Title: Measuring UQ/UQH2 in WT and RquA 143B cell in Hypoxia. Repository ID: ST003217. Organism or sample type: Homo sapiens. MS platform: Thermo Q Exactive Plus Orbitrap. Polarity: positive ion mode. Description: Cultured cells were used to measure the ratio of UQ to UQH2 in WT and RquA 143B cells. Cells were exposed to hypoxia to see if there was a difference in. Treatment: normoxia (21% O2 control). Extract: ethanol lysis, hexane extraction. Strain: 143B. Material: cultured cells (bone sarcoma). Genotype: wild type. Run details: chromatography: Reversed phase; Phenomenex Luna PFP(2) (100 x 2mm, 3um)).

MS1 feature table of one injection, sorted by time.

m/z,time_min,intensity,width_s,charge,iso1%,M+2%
822.643,3.78,6.9e4,1,-,-,-
606.551,3.78,6.4e4,14,-,-,-
772.066,3.79,5.0e4,4,-,-,-
761.819,3.79,4.3e4,3,-,-,-
759.031,3.79,4.9e4,13,-,-,-
799.674,3.79,4.1e4,1,-,-,-
712.496,3.79,9.6e4,7,-,-,-
760.875,3.79,1.4e5,5,-,-,-
858.617,3.79,6.0e4,1,-,-,-
764.592,3.79,1.1e5,1,-,-,-
703.320,3.79,5.9e4,4,-,-,-
678.539,3.80,1.3e5,2,-,-,-
844.537,3.80,5.1e4,3,-,-,-
822.619,3.80,6.8e4,4,-,-,-
765.545,3.80,5.9e4,3,-,-,-
759.285,3.80,5.0e4,1,-,-,-
846.617,3.81,4.7e4,1,-,-,-
856.586,3.81,4.6e4,4,-,-,-
824.598,3.81,5.6e4,1,-,-,-
773.588,3.81,1.0e5,3,-,-,-
830.570,3.81,1.7e5,51,-,-,-
703.828,3.81,6.4e4,5,-,-,-
858.601,3.81,5.9e4,3,-,-,-
838.609,3.82,6.7e4,3,-,-,-
750.554,3.82,1.2e5,5,-,-,-
741.553,3.82,6.9e4,7,-,-,-
779.049,3.82,4.3e4,3,-,-,-
764.593,3.82,1.1e5,1,-,-,-
665.530,3.82,4.1e4,3,-,-,-
831.568,3.83,9.4e4,5,-,-,-
759.282,3.83,5.5e4,1,-,-,-
761.818,3.83,5.1e4,2,-,-,-
766.041,3.83,4.5e4,4,-,-,-
625.517,3.83,4.2e4,25,-,-,-
805.576,3.83,7.9e4,8,-,-,-
799.548,3.83,5.3e4,3,-,-,-
732.207,3.83,5.0e4,2,-,-,-
863.635,3.84,8.1e4,8,-,-,-
760.874,3.84,1.6e5,1,-,-,-
733.826,3.84,5.5e4,7,-,-,-
